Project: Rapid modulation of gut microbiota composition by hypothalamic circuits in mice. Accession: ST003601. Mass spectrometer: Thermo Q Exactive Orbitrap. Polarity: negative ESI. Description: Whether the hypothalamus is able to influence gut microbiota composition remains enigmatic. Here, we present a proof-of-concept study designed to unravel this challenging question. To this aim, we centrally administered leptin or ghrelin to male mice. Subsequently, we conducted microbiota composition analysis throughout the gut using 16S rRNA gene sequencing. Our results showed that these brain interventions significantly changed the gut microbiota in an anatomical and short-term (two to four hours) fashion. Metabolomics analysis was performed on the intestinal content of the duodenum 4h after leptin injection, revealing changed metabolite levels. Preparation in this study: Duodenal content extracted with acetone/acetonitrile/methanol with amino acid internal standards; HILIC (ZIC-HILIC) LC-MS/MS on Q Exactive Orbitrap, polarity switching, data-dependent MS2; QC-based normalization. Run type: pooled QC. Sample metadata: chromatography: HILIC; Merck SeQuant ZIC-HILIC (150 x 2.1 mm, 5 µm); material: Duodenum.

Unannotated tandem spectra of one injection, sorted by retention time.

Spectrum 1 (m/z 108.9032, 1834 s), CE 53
abundant (> 30 %): m/z 92.7485; 91.9913; 72.2191; 65.4825; 64.1373; 63.7425; 55.2019

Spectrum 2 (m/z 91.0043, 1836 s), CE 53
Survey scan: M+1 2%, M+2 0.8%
abundant (> 30 %): m/z 87.7894; 61.4351; 60.3552; 59.4238; 58.8284

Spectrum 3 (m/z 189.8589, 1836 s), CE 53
low abundance (≤ 10 %): m/z 189.8621; 98.9825
abundant (> 30 %): m/z 161.8770; 143.8665; 61.9883

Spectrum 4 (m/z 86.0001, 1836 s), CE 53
low abundance (≤ 10 %): m/z 72.9194; 65.0522; 62.6590; 61.7732; 61.7005; 51.8329
abundant (> 30 %): m/z 86.0002

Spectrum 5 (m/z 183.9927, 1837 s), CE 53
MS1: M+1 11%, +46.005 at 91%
low abundance (≤ 10 %): m/z 91.9896
less abundant (10–30 %): m/z 113.9905; 112.9871
abundant (> 30 %): m/z 69.9993; 68.9959

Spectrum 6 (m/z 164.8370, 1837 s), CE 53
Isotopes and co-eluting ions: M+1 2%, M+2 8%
low abundance (≤ 10 %): m/z 71.0539
less abundant (10–30 %): m/z 103.9362
abundant (> 30 %): m/z 164.8374; 61.9886

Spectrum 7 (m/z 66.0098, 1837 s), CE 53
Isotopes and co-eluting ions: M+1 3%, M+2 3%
abundant (> 30 %): m/z 66.0098

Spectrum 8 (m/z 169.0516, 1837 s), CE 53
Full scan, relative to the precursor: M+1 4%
abundant (> 30 %): m/z 169.0522; 107.0521; 91.9901; 83.0146; 72.9796

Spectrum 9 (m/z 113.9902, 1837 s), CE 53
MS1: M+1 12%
less abundant (10–30 %): m/z 92.2103; 74.8751; 72.6050; 68.7565; 50.2005
abundant (> 30 %): m/z 69.9993; 68.9958

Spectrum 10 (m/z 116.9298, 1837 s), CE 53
low abundance (≤ 10 %): m/z 65.0612
less abundant (10–30 %): m/z 73.0298
abundant (> 30 %): m/z 116.9300; 99.9269

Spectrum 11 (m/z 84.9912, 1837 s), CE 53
less abundant (10–30 %): m/z 72.1248
abundant (> 30 %): m/z 84.9913

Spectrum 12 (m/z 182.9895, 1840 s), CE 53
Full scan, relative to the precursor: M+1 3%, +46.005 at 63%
less abundant (10–30 %): m/z 112.9872
abundant (> 30 %): m/z 68.9959

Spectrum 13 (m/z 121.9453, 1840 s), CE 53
abundant (> 30 %): m/z 61.9883

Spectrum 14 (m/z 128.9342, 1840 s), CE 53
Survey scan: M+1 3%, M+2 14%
low abundance (≤ 10 %): m/z 107.9603; 105.2583; 89.7266; 81.5928; 80.7458
abundant (> 30 %): m/z 84.9437

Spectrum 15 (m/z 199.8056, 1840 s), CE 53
abundant (> 30 %): m/z 162.8405; 135.1871; 129.3495; 104.5366; 93.5402; 91.9897; 61.9884

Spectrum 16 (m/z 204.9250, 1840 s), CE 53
low abundance (≤ 10 %): m/z 163.0558; 106.1304; 88.0969; 79.9582; 53.0006
abundant (> 30 %): m/z 61.9884

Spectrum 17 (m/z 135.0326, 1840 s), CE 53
less abundant (10–30 %): m/z 116.9560; 69.9463
abundant (> 30 %): m/z 135.0325; 99.9265; 92.0262; 91.9946; 91.9894; 65.0146

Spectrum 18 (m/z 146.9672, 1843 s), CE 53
abundant (> 30 %): m/z 61.9884

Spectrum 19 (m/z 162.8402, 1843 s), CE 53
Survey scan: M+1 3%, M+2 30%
low abundance (≤ 10 %): m/z 118.9940
abundant (> 30 %): m/z 162.8405; 61.9883

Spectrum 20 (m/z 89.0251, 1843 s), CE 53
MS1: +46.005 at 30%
low abundance (≤ 10 %): m/z 63.4954; 63.3083; 62.8694; 62.6154; 51.2234
less abundant (10–30 %): m/z 79.3837; 68.6275
abundant (> 30 %): m/z 89.0252

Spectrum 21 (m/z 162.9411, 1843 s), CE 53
low abundance (≤ 10 %): m/z 118.9940; 80.0107
abundant (> 30 %): m/z 61.9883

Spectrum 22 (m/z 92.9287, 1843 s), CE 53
less abundant (10–30 %): m/z 66.0098; 63.8880
abundant (> 30 %): m/z 92.9286; 65.9986; 65.0147; 64.0067

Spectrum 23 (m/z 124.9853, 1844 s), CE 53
low abundance (≤ 10 %): m/z 118.9361; 91.9900
less abundant (10–30 %): m/z 96.9612
abundant (> 30 %): m/z 61.9884

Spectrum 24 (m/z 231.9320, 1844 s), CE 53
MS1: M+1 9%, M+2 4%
low abundance (≤ 10 %): m/z 191.1763; 153.8160; 142.8334; 110.9493; 87.0069; 81.9428; 59.9819
less abundant (10–30 %): m/z 99.9269
abundant (> 30 %): m/z 61.9883

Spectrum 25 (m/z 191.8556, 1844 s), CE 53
low abundance (≤ 10 %): m/z 67.0661; 65.0079; 56.0438
less abundant (10–30 %): m/z 163.8741; 145.8642; 92.9993; 91.9904
abundant (> 30 %): m/z 61.9884

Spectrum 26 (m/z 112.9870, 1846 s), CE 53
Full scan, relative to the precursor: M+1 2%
low abundance (≤ 10 %): m/z 112.9871
abundant (> 30 %): m/z 68.9959

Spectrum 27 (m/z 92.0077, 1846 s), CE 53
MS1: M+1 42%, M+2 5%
abundant (> 30 %): m/z 66.2486; 59.5241; 56.8442; 53.2847; 51.7388

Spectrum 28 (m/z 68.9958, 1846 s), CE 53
abundant (> 30 %): m/z 65.7601; 65.7141; 58.4046; 55.6666; 50.2630

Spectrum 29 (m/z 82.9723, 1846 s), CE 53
abundant (> 30 %): m/z 69.6842; 66.0217; 61.6100; 60.0730; 59.7436; 51.1050

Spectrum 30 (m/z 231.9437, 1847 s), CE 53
low abundance (≤ 10 %): m/z 229.0173; 174.6524; 109.4962; 96.4244; 76.8700
less abundant (10–30 %): m/z 99.9269
abundant (> 30 %): m/z 61.9884

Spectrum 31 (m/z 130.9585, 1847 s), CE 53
abundant (> 30 %): m/z 91.9924; 91.9874; 87.0458; 64.0123

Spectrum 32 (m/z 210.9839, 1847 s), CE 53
abundant (> 30 %): m/z 208.9574; 189.9623; 91.9912; 74.0869; 68.9958

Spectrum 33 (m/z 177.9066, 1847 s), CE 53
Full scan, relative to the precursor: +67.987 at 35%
less abundant (10–30 %): m/z 177.9042; 139.0616; 99.9265; 87.0072; 85.9116
abundant (> 30 %): m/z 91.9910; 61.9883

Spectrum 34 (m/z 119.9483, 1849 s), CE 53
abundant (> 30 %): m/z 61.9883

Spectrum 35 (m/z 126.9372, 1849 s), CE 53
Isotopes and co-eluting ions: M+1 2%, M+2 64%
low abundance (≤ 10 %): m/z 59.0137; 56.9034
abundant (> 30 %): m/z 82.9467

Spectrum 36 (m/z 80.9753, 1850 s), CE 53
abundant (> 30 %): m/z 69.8451; 59.4112; 54.8528; 54.1291

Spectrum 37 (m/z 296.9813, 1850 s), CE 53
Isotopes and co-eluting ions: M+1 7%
low abundance (≤ 10 %): m/z 268.7047; 184.2035; 147.0119
less abundant (10–30 %): m/z 183.0132; 119.0516; 112.9870
abundant (> 30 %): m/z 68.9959

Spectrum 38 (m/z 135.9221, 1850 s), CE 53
low abundance (≤ 10 %): m/z 104.0467; 91.9933; 91.9883; 65.9462
abundant (> 30 %): m/z 61.9884

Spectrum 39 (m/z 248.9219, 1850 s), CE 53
less abundant (10–30 %): m/z 175.0107; 91.9915
abundant (> 30 %): m/z 99.9269; 61.9885

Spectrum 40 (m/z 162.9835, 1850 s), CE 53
low abundance (≤ 10 %): m/z 118.9937; 91.9904; 72.0742
abundant (> 30 %): m/z 61.9883
